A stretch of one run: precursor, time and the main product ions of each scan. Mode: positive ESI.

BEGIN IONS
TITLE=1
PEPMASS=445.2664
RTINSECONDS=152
371.076 58
364.197 73
361.156 63
324.655 61
301.053 78
294.088 66
244.158 60
240.134 53
218.121 143
217.119 999
215.140 113
212.150 80
212.132 69
212.091 66
201.129 106
201.090 55
200.137 71
199.181 173
199.110 75
199.076 65
192.065 86
185.164 201
185.132 54
184.111 55
183.152 73
175.115 59
173.128 54
169.075 57
155.125 63
142.047 52
129.103 170
129.072 104
128.071 54
110.074 77
100.093 53
100.044 52
END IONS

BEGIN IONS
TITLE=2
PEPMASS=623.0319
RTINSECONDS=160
623.032 963
559.021 44
558.017 331
541.010 110
540.005 999
478.990 44
477.988 398
475.992 260
457.982 72
455.987 213
415.970 124
413.975 174
395.963 39
393.970 255
391.973 39
373.963 45
353.955 42
351.959 103
333.948 35
331.952 129
329.957 44
311.946 40
309.950 36
291.940 37
290.926 46
289.941 65
287.947 45
269.938 41
204.973 37
END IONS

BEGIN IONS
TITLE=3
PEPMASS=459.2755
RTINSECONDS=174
361.200 84
360.185 266
331.153 76
329.144 84
297.940 90
263.137 104
262.145 79
247.128 111
244.177 107
243.136 186
231.167 78
229.118 452
227.101 116
226.125 79
217.157 124
217.137 135
216.139 188
215.141 999
202.123 121
202.047 111
201.122 309
197.126 165
189.082 87
187.103 87
187.080 78
185.164 83
185.093 90
171.114 115
170.118 118
169.135 178
166.111 75
161.052 76
126.054 88
118.090 83
116.075 118
102.062 109
END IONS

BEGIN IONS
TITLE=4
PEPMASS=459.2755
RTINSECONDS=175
360.181 93
356.216 52
309.109 59
308.054 54
275.116 50
263.134 173
248.021 50
244.130 82
243.133 59
239.137 52
230.157 48
230.081 67
229.159 102
229.117 169
226.153 52
217.139 145
216.139 57
215.139 999
211.143 88
209.093 80
202.046 47
201.128 123
201.103 51
200.139 69
200.061 47
199.106 65
197.127 141
185.165 72
170.127 57
169.131 189
166.087 64
159.124 47
157.106 57
136.084 55
129.103 106
102.067 63
END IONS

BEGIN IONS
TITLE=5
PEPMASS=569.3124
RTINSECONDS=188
569.315 999
498.013 23
490.279 22
490.009 33
435.108 25
397.978 26
397.256 24
384.144 23
383.195 24
382.112 21
362.141 23
355.189 33
340.095 26
330.169 29
326.242 23
326.208 25
289.090 23
283.138 35
260.159 27
248.013 28
245.112 133
229.151 38
214.084 27
213.166 43
211.145 57
201.003 26
182.049 38
169.138 30
166.124 24
159.094 29
153.060 27
148.072 23
141.106 22
139.092 22
137.057 21
110.076 24
END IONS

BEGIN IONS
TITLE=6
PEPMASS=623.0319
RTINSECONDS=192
623.033 918
559.020 42
558.016 350
541.008 125
540.006 999
478.986 63
477.988 425
475.993 275
457.980 66
455.986 236
415.972 161
413.975 194
395.965 51
393.969 260
391.974 33
373.960 42
353.955 49
352.944 43
351.960 105
349.962 37
333.948 49
331.954 125
329.957 42
311.949 39
291.936 48
290.927 40
289.942 99
287.948 43
274.932 41
269.936 43
245.936 40
125.994 35
END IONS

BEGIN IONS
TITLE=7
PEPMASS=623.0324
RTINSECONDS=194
623.032 891
559.023 46
558.016 328
541.007 134
540.006 999
478.985 46
477.988 395
475.993 231
457.983 81
455.986 249
415.973 141
413.976 159
395.966 47
393.969 241
391.973 35
373.964 51
353.954 53
351.960 86
349.962 40
333.949 37
331.953 125
329.957 43
291.937 48
290.927 36
289.943 68
287.946 47
269.938 41
204.974 37
125.995 39
END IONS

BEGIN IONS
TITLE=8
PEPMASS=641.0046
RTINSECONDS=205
637.962 59
637.367 59
619.948 79
605.023 66
603.027 169
602.022 999
582.018 68
529.220 64
518.006 207
476.282 62
455.995 62
444.832 57
412.207 63
383.225 117
378.170 195
331.082 79
312.127 92
302.155 78
297.165 68
281.121 83
279.976 62
271.127 59
268.161 80
234.126 57
229.153 64
219.098 132
185.094 137
175.004 85
170.062 58
168.004 62
166.087 87
155.085 114
150.127 60
128.095 60
127.090 96
110.071 67
END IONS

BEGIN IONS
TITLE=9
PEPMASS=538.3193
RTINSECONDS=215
534.312 62
503.059 56
478.007 49
409.274 61
402.896 56
342.238 77
341.246 61
340.244 410
338.238 60
322.243 163
319.099 66
316.160 74
294.240 50
287.178 52
263.143 55
251.203 81
235.210 160
234.078 57
221.067 59
218.202 70
217.196 159
211.141 91
199.145 91
198.131 131
197.134 89
193.069 49
169.131 157
150.095 73
140.069 51
124.077 72
121.067 77
120.069 81
109.104 78
107.037 54
106.054 999
100.920 62
END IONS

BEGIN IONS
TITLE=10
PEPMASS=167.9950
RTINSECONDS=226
167.995 999
163.002 36
152.143 32
148.073 33
139.976 33
137.013 27
136.022 560
135.016 959
134.991 66
134.006 66
130.046 29
125.030 36
124.080 29
124.024 156
122.009 34
120.048 27
111.020 37
111.006 34
110.018 77
109.014 293
108.007 190
99.013 36
END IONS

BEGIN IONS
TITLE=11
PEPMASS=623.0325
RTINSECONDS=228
623.030 958
602.017 34
559.019 42
558.015 338
541.006 118
540.004 999
478.982 47
477.987 386
475.992 211
457.982 61
455.984 204
415.970 137
413.975 138
395.966 42
393.970 231
373.963 54
353.954 50
351.960 93
333.946 38
331.952 119
309.951 35
291.939 36
290.925 40
289.942 77
287.946 41
269.935 37
125.994 34
END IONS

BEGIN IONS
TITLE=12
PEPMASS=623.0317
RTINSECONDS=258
623.032 856
559.021 32
558.016 321
541.008 122
540.006 999
478.989 47
477.988 394
475.994 249
457.982 68
455.987 206
415.972 163
413.976 178
411.981 36
395.966 43
393.969 245
373.964 47
353.953 51
352.944 34
351.960 102
349.963 35
333.947 45
331.953 126
329.956 45
292.921 33
291.938 57
290.926 49
289.943 87
287.948 44
274.931 37
269.939 48
204.975 32
END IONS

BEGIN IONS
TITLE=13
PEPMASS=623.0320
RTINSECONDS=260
623.033 964
559.020 39
558.016 341
541.010 109
540.006 999
478.987 39
477.989 404
475.994 228
457.983 92
455.988 187
416.966 35
415.971 136
413.975 150
395.967 37
393.970 223
391.975 35
353.955 47
351.959 97
349.960 35
331.953 134
329.957 39
311.948 35
291.938 37
290.925 43
289.943 58
287.946 48
269.937 51
END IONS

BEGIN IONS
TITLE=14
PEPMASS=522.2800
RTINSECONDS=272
507.301 78
465.307 149
392.157 203
375.127 78
324.239 81
323.229 81
323.135 211
316.144 81
299.141 215
281.123 96
279.112 78
278.117 226
271.233 76
271.141 132
264.101 145
261.053 86
250.118 270
244.123 76
243.114 99
233.091 248
226.076 163
212.106 183
210.191 77
209.090 189
205.099 110
185.214 143
184.206 633
181.095 91
168.060 82
167.087 120
146.063 146
136.077 999
122.030 76
107.053 88
106.056 116
101.074 108
END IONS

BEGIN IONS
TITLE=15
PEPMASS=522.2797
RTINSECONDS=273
507.320 58
409.278 69
392.156 120
375.132 64
323.232 60
323.135 67
316.159 94
313.247 106
299.133 150
295.238 80
281.122 78
278.112 256
275.103 160
271.236 72
264.098 65
261.087 143
250.118 190
243.108 113
233.091 231
226.082 74
212.104 285
209.191 244
209.090 67
208.107 63
185.209 146
184.206 999
184.108 62
184.072 82
182.081 93
181.096 60
167.083 94
157.063 103
137.080 57
136.078 840
107.052 64
101.075 58
END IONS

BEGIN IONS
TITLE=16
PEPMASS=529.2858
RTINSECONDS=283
521.330 92
479.316 85
423.295 67
409.177 73
392.148 117
375.130 73
354.266 83
337.250 126
327.266 152
323.136 106
316.161 72
299.131 160
285.253 113
281.126 124
278.112 328
261.088 190
251.115 72
250.120 208
233.092 188
229.130 64
226.079 87
223.201 110
212.103 362
209.093 138
209.057 91
205.194 104
202.081 89
199.226 125
198.222 837
184.111 152
181.099 170
180.080 67
167.082 94
147.047 72
136.078 999
107.052 90
END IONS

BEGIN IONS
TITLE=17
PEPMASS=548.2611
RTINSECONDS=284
548.261 999
540.746 34
540.251 101
539.753 150
539.255 98
535.276 20
534.255 59
533.754 20
533.250 41
531.240 59
530.741 76
530.261 28
525.754 34
524.745 54
524.266 26
522.736 22
521.733 19
516.731 26
515.744 18
483.728 19
444.224 26
410.204 19
406.143 20
378.184 24
371.298 25
370.291 40
358.124 18
356.171 19
352.284 21
352.190 18
346.190 20
344.183 18
341.131 23
257.076 23
198.218 17
136.079 28
END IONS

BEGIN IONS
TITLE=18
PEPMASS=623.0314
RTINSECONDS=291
623.031 987
559.017 41
558.015 360
541.006 131
540.005 999
478.988 41
477.990 436
475.992 257
457.984 74
455.987 210
415.973 146
413.976 173
395.963 57
393.970 219
391.974 44
373.963 56
353.955 66
351.958 81
331.954 131
291.937 37
290.930 55
289.943 68
287.946 54
269.935 44
204.973 53
END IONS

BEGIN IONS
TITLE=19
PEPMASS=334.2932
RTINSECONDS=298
334.291 533
332.276 44
331.212 76
316.285 51
313.098 42
311.124 37
298.280 45
287.278 97
286.270 475
286.242 67
256.265 64
254.247 42
251.058 39
244.252 92
243.254 94
242.247 999
228.233 39
218.170 41
212.237 54
167.122 45
166.109 90
162.115 235
161.097 40
157.012 46
132.102 41
100.079 54
END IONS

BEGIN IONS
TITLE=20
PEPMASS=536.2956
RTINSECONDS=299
493.329 66
455.322 74
437.312 76
409.183 66
392.154 129
389.144 55
375.129 81
351.262 66
341.279 107
323.264 84
323.133 83
316.162 90
299.269 85
299.135 194
281.127 111
278.113 249
261.085 167
250.118 167
243.107 65
237.221 135
233.092 209
219.210 62
213.242 107
213.105 53
212.237 650
212.103 317
209.091 105
208.107 60
184.107 102
181.097 80
167.083 60
137.080 93
136.078 999
132.080 71
119.052 65
101.075 79
END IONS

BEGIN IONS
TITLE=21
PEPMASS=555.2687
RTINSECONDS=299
555.268 999
553.323 18
547.257 110
546.757 145
546.265 156
542.272 20
541.268 52
540.267 44
538.246 35
537.747 84
537.251 18
532.760 18
532.257 26
531.758 44
522.751 17
517.238 20
489.748 18
481.744 21
481.226 23
475.729 21
463.274 16
447.126 27
446.220 27
443.223 19
408.211 26
407.710 28
398.697 18
371.131 17
361.672 19
359.700 21
354.113 22
350.104 22
349.112 20
276.100 28
212.235 21
136.080 45
END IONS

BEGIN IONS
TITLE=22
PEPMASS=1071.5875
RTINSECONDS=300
1071.586 999
1056.570 88
1055.577 281
1054.563 574
1053.572 90
1043.583 114
1038.539 142
1037.546 248
1036.529 79
1020.505 107
961.562 87
960.557 190
943.512 83
829.507 91
829.465 126
667.419 155
666.417 349
649.396 193
569.389 83
552.375 91
535.345 108
520.219 82
437.305 148
410.166 84
409.178 96
406.168 90
392.154 87
351.261 90
341.278 139
299.135 145
281.129 80
278.112 165
250.115 105
243.105 93
212.106 160
209.096 105
END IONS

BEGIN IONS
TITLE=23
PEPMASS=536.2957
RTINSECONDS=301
466.299 52
410.164 64
409.187 72
392.152 123
389.144 82
341.279 96
323.270 80
323.130 56
299.135 87
295.137 92
281.259 59
281.124 144
278.116 233
261.086 76
260.104 53
254.116 59
250.116 107
243.112 58
237.222 104
233.094 260
213.242 112
212.238 671
212.105 180
209.097 78
202.081 61
191.084 56
185.115 53
184.074 61
181.097 146
174.088 76
167.078 54
157.064 58
136.078 999
132.077 52
107.052 87
101.075 131
END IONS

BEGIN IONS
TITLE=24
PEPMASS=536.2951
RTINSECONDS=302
507.186 81
455.316 125
438.298 130
437.315 79
420.152 86
406.170 78
392.160 135
375.128 94
341.273 133
323.268 95
323.130 123
316.160 88
299.136 194
281.121 80
279.116 105
278.114 194
264.098 115
261.088 184
250.118 206
243.109 107
237.220 338
233.092 268
226.084 167
213.244 79
212.238 949
212.104 422
209.093 182
208.111 98
202.083 126
184.073 116
167.084 106
157.063 80
137.079 82
136.078 999
132.077 78
101.075 92
END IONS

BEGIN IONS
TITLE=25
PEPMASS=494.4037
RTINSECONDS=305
494.401 999
485.142 19
470.686 17
433.366 18
432.363 77
415.947 16
389.343 174
388.342 455
346.323 33
345.316 154
344.316 663
342.990 18
329.038 17
313.208 21
301.292 113
300.292 443
257.266 53
257.152 16
256.259 65
249.108 18
240.268 28
239.261 20
239.123 18
238.253 28
234.179 20
229.042 22
220.148 31
217.163 19
212.235 52
196.203 19
190.152 28
184.112 19
181.101 19
176.128 74
132.104 74
124.041 23
END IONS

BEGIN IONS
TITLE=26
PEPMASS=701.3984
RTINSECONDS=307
687.902 55
651.870 55
644.009 133
607.311 84
575.317 82
558.295 141
524.290 52
523.785 65
470.328 76
461.238 89
357.246 61
356.240 464
350.208 82
339.243 67
338.230 78
330.162 96
329.253 84
328.248 284
327.166 160
311.222 57
309.154 197
299.170 95
283.147 53
244.132 67
231.097 267
229.118 58
227.123 127
226.215 302
226.119 999
198.125 389
187.145 120
183.114 53
169.133 73
116.093 81
115.090 653
102.058 220
END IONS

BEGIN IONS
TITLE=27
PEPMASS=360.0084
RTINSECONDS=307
345.044 55
344.318 107
315.891 64
301.295 77
300.290 999
273.177 66
262.956 61
256.265 703
246.878 64
241.015 77
239.987 56
229.039 64
221.065 75
212.239 236
208.220 76
132.104 61
101.993 88
END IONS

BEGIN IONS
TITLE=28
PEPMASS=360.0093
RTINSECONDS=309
344.308 91
305.061 68
300.338 65
300.287 999
267.130 71
256.262 828
237.142 91
214.960 69
213.235 75
211.090 64
132.084 76
121.068 82
END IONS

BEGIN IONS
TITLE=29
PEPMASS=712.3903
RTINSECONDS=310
712.383 392
622.031 85
537.482 93
534.792 190
492.296 200
440.246 105
438.197 81
400.231 80
398.239 999
370.249 111
357.240 187
356.241 551
338.233 102
329.250 96
328.247 630
327.139 80
311.228 133
281.144 80
268.130 90
244.230 124
231.096 133
227.121 161
226.216 796
226.118 770
215.139 82
209.194 145
198.125 303
197.124 124
187.144 221
144.064 86
130.051 124
121.105 145
116.094 233
115.089 927
109.105 83
102.060 772
END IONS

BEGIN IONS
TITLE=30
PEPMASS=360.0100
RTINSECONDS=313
335.192 102
333.883 96
326.856 91
302.194 98
300.290 999
298.281 107
297.996 91
280.978 101
261.144 88
257.264 104
256.262 595
189.051 91
146.121 140
125.078 116
123.050 102
120.073 96
END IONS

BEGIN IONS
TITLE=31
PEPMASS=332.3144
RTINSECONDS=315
332.313 686
315.307 47
314.304 130
302.945 41
286.090 41
285.325 41
284.144 39
271.282 102
270.277 999
269.159 40
267.090 57
256.263 55
256.046 57
236.880 47
227.255 39
221.076 51
213.049 52
209.092 47
178.103 40
177.074 41
165.976 107
151.999 44
151.026 41
150.113 42
145.054 43
142.023 48
140.073 39
120.959 39
101.979 50
END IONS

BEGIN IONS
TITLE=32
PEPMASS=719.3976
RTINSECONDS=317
719.400 789
711.392 72
710.893 99
710.391 105
708.903 93
708.402 62
535.268 185
534.774 188
527.260 64
526.760 92
526.257 250
507.318 85
506.320 275
484.340 61
458.261 65
371.261 119
370.257 614
352.250 127
343.263 192
342.261 379
327.167 92
324.250 79
309.151 93
258.244 107
244.132 90
240.231 594
231.099 136
229.115 56
227.121 114
226.118 972
223.209 76
198.123 251
187.141 133
116.093 76
115.089 999
102.059 477
END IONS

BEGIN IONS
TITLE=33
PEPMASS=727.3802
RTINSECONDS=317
727.380 999
718.870 151
706.378 79
705.861 76
705.364 142
608.324 79
607.309 287
542.758 208
520.742 87
508.247 117
494.224 86
493.226 76
472.283 83
460.261 87
459.272 130
458.258 784
458.208 107
441.232 150
441.203 78
440.254 141
394.162 122
384.268 103
356.273 137
343.196 117
327.162 235
309.152 91
265.113 82
254.251 105
247.106 80
233.150 288
227.123 74
226.119 763
215.139 74
198.124 148
187.146 149
115.090 167
END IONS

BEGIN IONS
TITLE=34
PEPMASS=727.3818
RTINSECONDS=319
727.384 710
705.383 99
661.416 66
608.312 150
607.312 270
543.267 89
542.756 77
521.247 79
498.346 128
459.264 166
458.260 999
442.246 72
441.237 177
440.256 172
423.222 82
394.159 69
384.279 123
361.206 180
356.278 84
344.187 91
327.164 221
309.154 68
299.171 83
265.118 99
240.231 97
233.148 265
227.127 73
226.119 828
215.140 107
201.124 83
198.129 92
187.144 92
181.098 74
132.103 93
115.090 225
102.061 82
END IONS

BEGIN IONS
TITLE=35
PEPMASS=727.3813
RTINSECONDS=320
727.388 441
661.424 100
608.311 182
607.309 504
498.351 125
493.228 91
460.260 130
459.265 406
458.259 999
441.231 286
440.249 266
423.218 118
394.156 103
384.270 140
376.152 101
361.201 129
356.275 102
345.172 100
344.180 127
343.197 139
330.157 92
327.169 281
325.189 91
309.159 123
265.117 91
254.247 106
237.121 90
233.149 388
227.121 161
226.118 837
215.139 112
198.124 165
187.144 122
136.078 102
132.100 99
115.091 287
END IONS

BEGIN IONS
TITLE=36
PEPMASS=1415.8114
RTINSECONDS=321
1415.812 759
1398.782 126
1317.745 177
1068.646 172
1047.554 160
1046.566 188
933.482 267
932.468 360
914.465 150
904.468 114
833.409 192
647.401 164
629.385 110
608.301 110
607.304 118
576.317 117
575.320 318
559.288 115
558.287 203
461.243 221
440.258 115
370.258 186
350.203 128
330.157 105
327.164 445
309.155 299
292.126 111
231.103 133
230.113 106
229.116 105
226.119 999
198.124 226
169.137 124
126.094 141
124.114 163
115.091 561
END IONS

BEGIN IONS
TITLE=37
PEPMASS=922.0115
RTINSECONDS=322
922.012 999
789.993 63
761.287 38
746.329 29
727.381 44
724.345 29
713.817 34
710.268 26
677.997 30
622.030 61
565.864 35
563.955 36
507.103 43
507.064 26
505.112 34
473.176 30
438.199 78
437.205 143
356.284 29
342.269 30
327.169 30
298.087 29
249.105 27
245.088 30
237.024 29
226.996 26
183.145 28
135.089 26
130.051 29
115.090 95
END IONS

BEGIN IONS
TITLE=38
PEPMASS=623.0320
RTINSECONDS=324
623.031 980
558.017 395
541.011 115
540.005 999
478.983 55
477.988 418
475.992 241
457.982 72
455.987 191
415.971 138
413.975 162
395.967 42
393.969 263
353.954 47
351.959 76
333.948 39
331.952 110
311.946 41
291.939 45
290.927 40
289.942 67
287.947 46
269.936 40
END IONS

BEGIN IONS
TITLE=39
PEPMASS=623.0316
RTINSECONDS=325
623.032 858
559.018 42
558.017 364
541.009 131
540.006 999
478.987 48
477.989 393
475.993 238
457.983 69
455.988 224
416.964 32
415.971 153
413.975 146
395.966 68
393.970 214
391.975 41
373.961 43
353.952 45
352.944 32
351.959 90
349.962 37
333.948 53
331.952 166
329.959 52
311.949 35
309.951 31
291.940 56
290.928 32
289.943 79
287.950 43
274.934 42
269.937 43
247.933 33
245.938 33
204.974 32
125.995 38
END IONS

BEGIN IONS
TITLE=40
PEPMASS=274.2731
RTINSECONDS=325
274.271 999
272.262 34
257.264 44
256.265 129
230.248 92
214.163 44
213.052 61
212.237 51
192.010 43
188.919 40
169.038 39
168.964 33
165.035 34
121.109 35
106.091 59
END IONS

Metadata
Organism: Bacillus subtilis
Instrument: maXis
Genotype: morphotype T
Strain: EA-CB0015
Dataset: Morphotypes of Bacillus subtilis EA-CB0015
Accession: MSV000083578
